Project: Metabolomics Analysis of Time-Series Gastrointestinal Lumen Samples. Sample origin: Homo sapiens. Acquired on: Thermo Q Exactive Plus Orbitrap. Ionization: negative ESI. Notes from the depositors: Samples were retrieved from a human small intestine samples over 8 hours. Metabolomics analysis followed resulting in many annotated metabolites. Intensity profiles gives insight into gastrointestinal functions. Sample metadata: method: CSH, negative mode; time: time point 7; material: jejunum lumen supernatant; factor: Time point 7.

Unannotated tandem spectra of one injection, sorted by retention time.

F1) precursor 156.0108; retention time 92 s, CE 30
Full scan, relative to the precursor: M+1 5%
156.011 999
92.049 471
78.972 23
79.980 18
124.001 11
130.859 11

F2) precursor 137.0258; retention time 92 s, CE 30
94.979 999
76.968 169
82.989 72

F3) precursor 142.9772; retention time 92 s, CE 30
142.978 999
120.293 692
110.165 679

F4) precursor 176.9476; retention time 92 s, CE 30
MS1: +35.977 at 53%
156.941 999
176.948 182
94.979 95
158.936 85

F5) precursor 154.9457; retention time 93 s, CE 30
154.946 999
154.984 8
154.915 7

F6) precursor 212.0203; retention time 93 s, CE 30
148.111 999
146.096 559
141.000 378
92.049 315
136.042 281
156.011 236
134.026 57

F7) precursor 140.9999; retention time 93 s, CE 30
141.020 999

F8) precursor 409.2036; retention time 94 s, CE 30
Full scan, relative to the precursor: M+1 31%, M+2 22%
313.216 999
391.233 363
197.206 108
313.258 32
304.211 32
294.053 22
342.205 21

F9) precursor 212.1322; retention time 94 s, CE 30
148.111 999
146.096 485
92.049 330
141.000 323
156.011 250
136.042 228
134.026 60

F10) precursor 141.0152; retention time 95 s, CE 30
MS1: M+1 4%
141.019 999
81.604 801
125.619 735
98.177 567

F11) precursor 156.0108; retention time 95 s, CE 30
156.011 999
92.049 468
79.979 21
78.971 17

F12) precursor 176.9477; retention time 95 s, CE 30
156.941 999
176.947 177
158.936 73
94.979 67

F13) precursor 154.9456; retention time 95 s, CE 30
154.946 999
149.126 5

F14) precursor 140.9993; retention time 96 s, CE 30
118.329 999
131.678 903
77.972 879

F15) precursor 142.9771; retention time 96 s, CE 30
142.977 999
73.589 480
138.155 472

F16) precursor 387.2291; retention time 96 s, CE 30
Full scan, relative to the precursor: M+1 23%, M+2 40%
201.856 999
201.838 978
182.048 895
366.170 826
80.969 785

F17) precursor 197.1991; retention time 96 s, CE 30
164.811 999
101.685 951
76.834 943
97.187 911
124.862 881
94.151 866
148.630 795

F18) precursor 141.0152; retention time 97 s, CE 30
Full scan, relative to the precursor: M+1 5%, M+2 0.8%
141.019 999
124.364 759
79.431 731
80.369 715
74.330 705

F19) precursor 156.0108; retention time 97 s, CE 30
156.011 999
92.049 433
78.972 21
79.980 11

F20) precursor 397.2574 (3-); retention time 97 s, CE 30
254.906 999
314.872 675
336.907 554
378.864 205
166.567 154
623.294 149
76.604 136
111.371 131
75.555 129
133.782 126
106.084 121

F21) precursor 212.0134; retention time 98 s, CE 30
148.111 999
146.096 456
141.000 328
92.049 324
136.042 241
156.011 202
134.027 69

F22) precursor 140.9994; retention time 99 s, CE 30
100.833 999
107.327 985
82.184 928

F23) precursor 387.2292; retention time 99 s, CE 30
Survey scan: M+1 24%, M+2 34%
199.605 999
141.016 509
222.932 484
237.340 422
100.665 322
119.870 303
82.815 298
74.630 286

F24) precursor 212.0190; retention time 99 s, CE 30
148.111 999
146.096 512
92.049 357
141.000 302
136.042 243
156.011 219
134.027 52

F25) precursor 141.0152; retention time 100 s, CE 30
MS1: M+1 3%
141.019 999
102.321 637
95.271 595
88.272 556

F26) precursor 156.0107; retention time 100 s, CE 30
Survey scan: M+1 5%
156.011 999
92.049 472
79.979 17

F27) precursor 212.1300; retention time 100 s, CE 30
148.111 999
146.096 496
141.000 354
92.049 317
136.042 234
156.011 214
134.026 55

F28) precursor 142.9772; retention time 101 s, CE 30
142.977 999
101.052 549
85.084 459
72.106 440

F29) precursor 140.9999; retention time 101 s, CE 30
108.540 999
95.249 892
106.537 813

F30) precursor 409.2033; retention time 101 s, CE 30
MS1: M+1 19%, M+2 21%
313.216 999
391.232 691
390.856 43
306.222 37

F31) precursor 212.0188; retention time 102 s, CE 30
148.111 999
146.096 509
141.000 328
92.049 322
136.042 261
156.011 239
134.026 48

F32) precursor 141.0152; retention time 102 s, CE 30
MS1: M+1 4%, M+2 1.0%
100.892 999
118.857 909
88.087 903
141.018 864
119.878 858
92.094 801
81.020 788
73.954 783
86.059 750
109.083 742
120.983 733
120.032 732
98.067 729
74.068 726
103.110 713

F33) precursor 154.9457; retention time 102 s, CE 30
154.946 999
72.991 7

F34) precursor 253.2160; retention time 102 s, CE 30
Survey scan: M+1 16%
253.216 999
253.152 7

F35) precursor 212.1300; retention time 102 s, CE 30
148.111 999
146.096 468
141.000 326
92.049 294
136.042 223
156.011 221
134.026 48

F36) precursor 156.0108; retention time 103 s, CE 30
156.011 999
92.049 457
79.979 38
78.972 22

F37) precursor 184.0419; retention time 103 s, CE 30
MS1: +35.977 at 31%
184.042 999
76.968 83
166.031 75
94.979 22
99.955 18
90.010 18

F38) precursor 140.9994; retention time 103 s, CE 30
133.303 999
82.480 957
107.802 940

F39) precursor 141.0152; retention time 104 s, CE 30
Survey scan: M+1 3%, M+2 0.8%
141.019 999
125.022 960
119.401 854
97.070 767

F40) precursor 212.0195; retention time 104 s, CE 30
148.111 999
146.096 429
141.000 359
92.049 327
136.042 229
156.011 201
134.027 53
